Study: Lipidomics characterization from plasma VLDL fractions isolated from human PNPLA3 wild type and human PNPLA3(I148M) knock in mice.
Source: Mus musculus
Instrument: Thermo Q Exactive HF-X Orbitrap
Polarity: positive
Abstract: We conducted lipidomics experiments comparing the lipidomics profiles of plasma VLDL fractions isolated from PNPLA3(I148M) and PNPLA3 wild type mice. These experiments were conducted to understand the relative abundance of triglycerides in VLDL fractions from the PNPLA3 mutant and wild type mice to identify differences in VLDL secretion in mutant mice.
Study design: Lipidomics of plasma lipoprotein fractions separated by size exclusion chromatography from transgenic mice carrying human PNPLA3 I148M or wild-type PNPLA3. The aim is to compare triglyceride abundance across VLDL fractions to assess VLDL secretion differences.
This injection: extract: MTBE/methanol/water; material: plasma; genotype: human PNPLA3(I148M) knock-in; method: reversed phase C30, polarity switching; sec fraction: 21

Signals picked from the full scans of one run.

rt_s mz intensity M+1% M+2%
1510 218.108 1.9e5 - -
1510 229.105 1.7e5 - -
1510 549.482 1.5e5 - -
1510 320.256 1.4e5 - -
1510 1071.940 1.2e5 - -
1510 310.112 1.2e5 - -
1511 313.996 1.9e5 - -
1511 214.180 1.6e5 - -
1511 384.347 1.5e5 - -
1512 313.117 2.8e5 - -
1512 769.692 1.7e5 - -
1512 1022.103 1.6e5 - -
1513 408.332 2.2e5 - -
1513 453.398 1.4e5 - -
1514 343.246 2.2e5 - -
1514 243.170 1.3e5 - -
1515 705.591 3.5e5 - -
1515 1127.124 1.7e5 - -
1515 214.217 1.3e5 - -
1517 207.085 4.1e5 - -
1518 248.112 2.3e5 - -
1518 248.187 2.2e5 - -
1518 261.196 2.2e5 - -
1518 316.173 2.1e5 - -
1519 341.266 5.2e5 - -
1519 261.131 5.0e5 - -
1519 297.122 4.4e5 - -
1519 263.125 4.3e5 - -
1519 240.108 4.2e5 - -
1519 385.293 4.1e5 - -
1519 281.160 3.2e5 - -
1519 457.278 3.2e5 - -
1519 293.270 3.1e5 - -
1519 251.125 3.0e5 - -
1519 297.192 2.5e5 - -
1519 303.254 2.4e5 - -
1519 216.146 2.2e5 - -
1519 341.230 2.2e5 - -
1519 204.124 2.1e5 - -
1520 295.249 5.1e5 - -
1520 277.140 4.8e5 - -
1520 260.135 4.1e5 - -
1520 244.141 3.8e5 - -
1520 267.157 3.8e5 - -
1520 330.188 3.0e5 - -
1520 282.117 2.7e5 - -
1520 276.157 2.7e5 - -
1520 232.155 2.6e5 - -
1520 247.078 2.5e5 - -
1520 343.234 2.5e5 - -
1520 429.319 2.4e5 - -
1520 243.091 2.3e5 - -
1520 331.209 2.3e5 - -
1520 212.176 2.1e5 - -
1521 237.096 5.3e5 - -
1521 362.926 5.0e5 - -
1521 361.233 4.9e5 - -
1521 258.156 4.4e5 - -
1521 231.135 3.7e5 - -
1521 243.145 3.7e5 - -
1521 210.160 3.6e5 - -
1521 241.129 3.4e5 - -
1521 293.197 3.3e5 - -
1521 267.144 3.1e5 - -
1521 381.224 3.1e5 - -
1521 255.145 3.0e5 - -
1521 263.149 3.0e5 - -
1521 322.162 3.0e5 - -
1521 249.134 2.9e5 - -
1521 208.144 2.8e5 - -
1521 241.070 2.8e5 - -
1521 342.188 2.6e5 - -
1521 220.119 2.6e5 - -
1521 498.901 2.5e5 - -
1521 296.208 2.5e5 - -
1521 311.244 2.2e5 - -
1521 413.323 2.1e5 - -
1521 265.141 2.1e5 - -
1521 395.240 2.0e5 - -
1521 257.114 2.0e5 - -
1521 242.125 1.9e5 - -
1521 269.136 1.7e5 - -
1522 282.156 5.2e5 - -
1522 355.209 4.7e5 - -
1522 254.124 4.5e5 - -
1522 235.119 4.5e5 - -
1522 295.213 4.2e5 - -
1522 401.226 4.1e5 - -
1522 277.202 4.1e5 - -
1522 307.150 3.9e5 - -
1522 295.957 3.9e5 - -
1522 329.157 3.8e5 - -
1522 248.151 3.6e5 - -
1522 266.124 3.3e5 - -
1522 291.181 3.2e5 - -
1522 399.210 3.2e5 - -
1522 336.178 3.1e5 - -
1522 365.229 3.1e5 - -
1522 278.198 3.1e5 - -
1522 324.178 3.1e5 - -
1522 296.133 3.0e5 - -
1522 387.210 2.9e5 - -
1522 354.188 2.9e5 - -
1522 249.207 2.9e5 - -
1522 307.213 2.9e5 - -
1522 335.144 2.8e5 - -
1522 349.210 2.8e5 - -
1522 305.157 2.8e5 - -
1522 363.250 2.7e5 - -
1522 247.192 2.7e5 - -
1522 343.209 2.6e5 - -
1522 293.161 2.6e5 - -
1522 317.193 2.6e5 - -
1522 283.151 2.5e5 - -
1522 289.239 2.4e5 - -
1522 359.292 2.4e5 - -
1522 280.139 2.3e5 - -
1522 279.144 2.3e5 - -
1522 263.223 2.1e5 - -
1522 297.229 2.1e5 - -
1522 294.155 2.0e5 - -
1522 392.994 2.0e5 - -
1522 321.228 1.9e5 - -
1522 321.166 5.2e5 - -
1522 222.135 4.8e5 - -
1522 425.226 4.7e5 - -
1522 252.182 4.7e5 - -
1522 441.220 4.4e5 - -
1522 303.157 4.3e5 - -
1522 439.205 4.3e5 - -
1522 367.245 4.2e5 - -
1522 357.188 3.8e5 - -
1522 277.166 3.8e5 - -
1522 280.177 3.8e5 - -
1522 233.140 3.5e5 - -
1522 305.172 3.2e5 - -
1522 266.161 3.2e5 - -
1522 307.176 3.1e5 - -
1522 238.130 3.0e5 - -
1522 308.183 2.9e5 - -
1522 365.155 2.8e5 - -
1522 377.204 2.8e5 - -
1522 423.209 2.7e5 - -
1522 369.225 2.5e5 - -
1522 285.192 2.4e5 - -
1522 224.839 2.4e5 - -
1522 366.188 2.2e5 - -
1522 397.231 2.2e5 - -
1522 407.215 2.2e5 - -
1522 379.208 2.1e5 - -
1522 272.135 2.1e5 - -
1522 329.207 1.9e5 - -
1522 296.171 1.7e5 - -
1523 413.226 5.2e5 - -
1523 288.922 4.7e5 - -
1523 429.221 4.6e5 - -
1523 274.151 4.4e5 - -
1523 351.214 4.4e5 - -
1523 247.155 4.2e5 - -
1523 368.203 3.9e5 - -
1523 220.935 3.9e5 - -
1523 365.193 3.9e5 - -
1523 382.183 3.9e5 - -
1523 372.199 3.6e5 - -
1523 219.161 3.5e5 - -
1523 213.207 3.3e5 - -
1523 264.182 3.2e5 - -
1523 321.240 3.2e5 - -
1523 395.215 3.2e5 - -
1523 451.204 3.1e5 - -
1523 393.199 3.1e5 - -
1523 381.236 3.0e5 - -
1523 210.135 3.0e5 - -
1523 340.209 3.0e5 - -
1523 262.129 3.0e5 - -
1523 233.079 3.0e5 - -
1523 396.199 3.0e5 - -
1523 232.120 3.0e5 - -
1523 363.213 3.0e5 - -
1523 277.177 2.9e5 - -
1523 261.171 2.8e5 - -
1523 437.226 2.8e5 - -
1523 233.176 2.8e5 - -
1523 256.140 2.7e5 - -
1523 349.161 2.5e5 - -
1523 348.178 2.5e5 - -
1523 305.197 2.4e5 - -
1523 205.108 2.3e5 - -
1523 421.231 2.3e5 - -
1523 362.193 2.3e5 - -
1523 373.307 2.2e5 - -
1523 435.209 2.1e5 - -
1523 265.132 2.1e5 - -
1523 284.171 1.8e5 - -
1524 268.177 5.2e5 - -
1524 279.193 5.0e5 - -
1524 356.204 4.6e5 - -
1524 443.237 4.5e5 - -
1524 352.209 4.4e5 - -
1524 345.240 4.4e5 - -
1524 409.231 4.3e5 - -
1524 279.156 4.3e5 - -
1524 347.219 3.7e5 - -
1524 439.241 3.6e5 - -
1524 295.151 3.5e5 - -
1524 467.236 3.5e5 - -
1524 335.182 3.5e5 - -
1524 236.151 3.5e5 - -
1524 333.203 3.4e5 - -
1524 205.075 3.4e5 - -
1524 230.186 3.4e5 - -
1524 469.252 3.3e5 - -
1524 204.957 3.3e5 - -
1524 250.130 3.1e5 - -
1524 322.198 3.1e5 - -
1524 319.188 3.0e5 - -
1524 411.210 3.0e5 - -
1524 305.245 2.9e5 - -
1524 251.162 2.9e5 - -
1524 393.236 2.7e5 - -
1524 263.162 2.7e5 - -
1524 377.229 2.6e5 - -
1524 387.323 2.5e5 - -
1524 282.192 2.3e5 - -
1524 334.199 2.2e5 - -
1524 278.234 2.0e5 - -
1525 379.220 5.3e5 - -
1525 331.224 4.4e5 - -
1525 403.318 4.0e5 - -
1525 266.197 3.8e5 - -
1525 291.193 3.7e5 - -
1525 289.116 3.7e5 - -
1525 228.146 3.4e5 - -
1525 338.193 3.3e5 - -
1525 242.172 3.2e5 - -
1525 412.318 3.2e5 - -
1525 247.104 3.0e5 - -
1525 240.182 3.0e5 - -
1525 317.208 2.8e5 - -
1525 250.166 2.7e5 - -
1525 349.198 2.6e5 - -
1525 366.225 2.4e5 - -
1525 417.333 2.3e5 - -
1525 367.220 2.0e5 - -
1525 369.261 1.9e5 - -
1526 379.014 5.2e5 - -
1526 242.198 4.5e5 - -
1526 291.156 4.1e5 - -
1526 307.224 3.5e5 - -
1526 325.234 3.2e5 - -
1526 309.240 2.9e5 - -
1526 273.086 2.7e5 - -
1526 339.250 2.6e5 - -
1526 243.019 2.6e5 - -
1526 281.208 2.5e5 - -
1526 257.090 2.1e5 - -
1526 355.245 2.1e5 - -
1526 203.139 2.0e5 - -
1526 268.110 1.6e5 - -
1527 347.230 5.1e5 - -
1527 269.197 4.7e5 - -
1527 301.223 3.8e5 - -
1527 305.208 3.7e5 - -
1527 234.135 3.0e5 - -
1527 216.146 2.9e5 - -
1527 315.239 1.7e5 - -
1527 303.229 1.5e5 - -
1527 251.198 1.4e5 - -
1528 347.255 4.9e5 - -
1528 349.271 2.9e5 - -
1528 291.218 2.6e5 - -
1528 220.156 2.4e5 - -
1528 271.213 2.2e5 - -
1528 257.197 2.0e5 - -
1528 259.070 2.0e5 - -
1528 401.302 1.7e5 - -
1528 224.114 1.5e5 - -
1528 257.070 1.3e5 - -
1529 293.208 5.0e5 - -
1529 201.171 2.7e5 - -
1529 321.178 2.2e5 - -
1529 254.197 2.1e5 - -
1529 268.213 1.9e5 - -
1529 333.215 1.8e5 - -
1529 292.213 1.6e5 - -
1529 213.098 1.4e5 - -
1529 311.219 4.8e5 - -
1529 254.205 1.5e5 - -
1529 233.114 1.2e5 - -
1530 230.161 2.1e5 - -
1530 305.234 2.1e5 - -
1530 435.221 1.8e5 - -
1530 384.287 1.7e5 - -
1530 217.141 1.3e5 - -
1530 349.173 1.2e5 - -
1530 415.318 1.2e5 - -
1530 371.215 1.1e5 - -
1531 235.192 5.2e5 - -
1531 292.152 4.3e5 - -
1531 259.187 3.8e5 - -
1531 316.151 2.6e5 - -
1531 360.158 2.4e5 - -
1531 334.243 2.3e5 - -
1531 245.107 2.2e5 - -
1531 219.145 2.0e5 - -
1531 383.251 1.8e5 - -
1531 259.176 1.6e5 - -
1531 231.182 1.5e5 - -
1531 310.198 1.3e5 - -
1531 309.130 1.1e5 - -
1531 341.204 1.1e5 - -
1532 225.158 4.6e5 - -
1532 275.161 4.2e5 - -
1532 285.203 2.2e5 - -
1532 217.166 2.0e5 - -
1532 214.166 1.8e5 - -
1532 225.110 1.6e5 - -
1532 351.189 1.3e5 - -
1532 324.214 1.2e5 - -
1533 273.192 2.6e5 - -
1533 359.215 2.2e5 - -
1533 333.276 1.6e5 - -
1533 353.204 1.1e5 - -
1534 288.178 4.2e5 - -
1534 314.193 2.1e5 - -
1534 272.183 1.5e5 - -
1534 289.177 1.2e5 - -
1535 385.231 1.2e5 - -
1535 258.176 1.1e5 - -
1536 256.087 2.8e5 - -
1536 246.169 1.4e5 - -
1536 235.119 1.4e5 - -
1536 220.935 1.2e5 - -
1536 253.141 4.9e5 - -
1536 306.031 2.3e5 - -
1536 248.162 1.7e5 - -
1536 274.166 1.7e5 - -
1536 252.226 1.6e5 - -
1536 260.183 1.5e5 - -
1536 214.050 1.2e5 - -
1536 383.215 1.1e5 - -
1536 300.024 1.1e5 - -
1536 259.130 1.1e5 - -
1537 327.214 2.5e5 - -
1537 228.165 1.4e5 - -
1537 241.177 1.4e5 - -
1537 223.131 1.2e5 - -
1537 308.127 1.2e5 - -
1538 208.156 1.2e5 - -
1539 242.161 3.8e5 - -
1539 302.193 2.7e5 - -
1539 244.086 1.3e5 - -
1539 204.055 1.0e5 - -
1540 225.181 4.5e5 - -
1540 294.167 3.0e5 - -
1540 227.197 1.7e5 - -
1541 301.198 2.1e5 - -
1542 227.090 4.1e5 - -
1542 239.161 1.4e5 - -
1542 353.124 1.2e5 - -
1542 226.050 1.2e5 - -
1543 218.071 5.0e5 - -
1543 296.971 2.5e5 - -
1543 399.244 2.0e5 - -
1543 212.114 1.3e5 - -
1543 319.260 1.0e5 - -
1544 245.054 5.2e5 - -
1544 294.111 3.5e5 - -
1544 248.106 4.1e5 - -
1544 316.002 2.3e5 - -
1544 220.070 2.1e5 - -
1544 250.104 1.7e5 - -
1544 323.931 1.7e5 - -
1544 296.109 1.6e5 - -
1545 376.164 1.1e5 - -
1546 337.209 1.1e5 - -
1546 685.624 1.1e5 - -
1547 351.128 3.1e5 - -
1547 228.073 1.9e5 - -
1547 225.055 1.3e5 - -
1548 418.880 1.1e5 - -
1550 247.050 2.3e5 - -
1550 245.081 1.1e5 - -
1553 225.066 2.7e5 - -
1553 209.043 1.2e5 - -
1565 256.087 1.6e5 - -
1571 224.068 1.2e5 - -
1573 371.170 1.2e5 - -
1583 417.176 2.0e5 - -
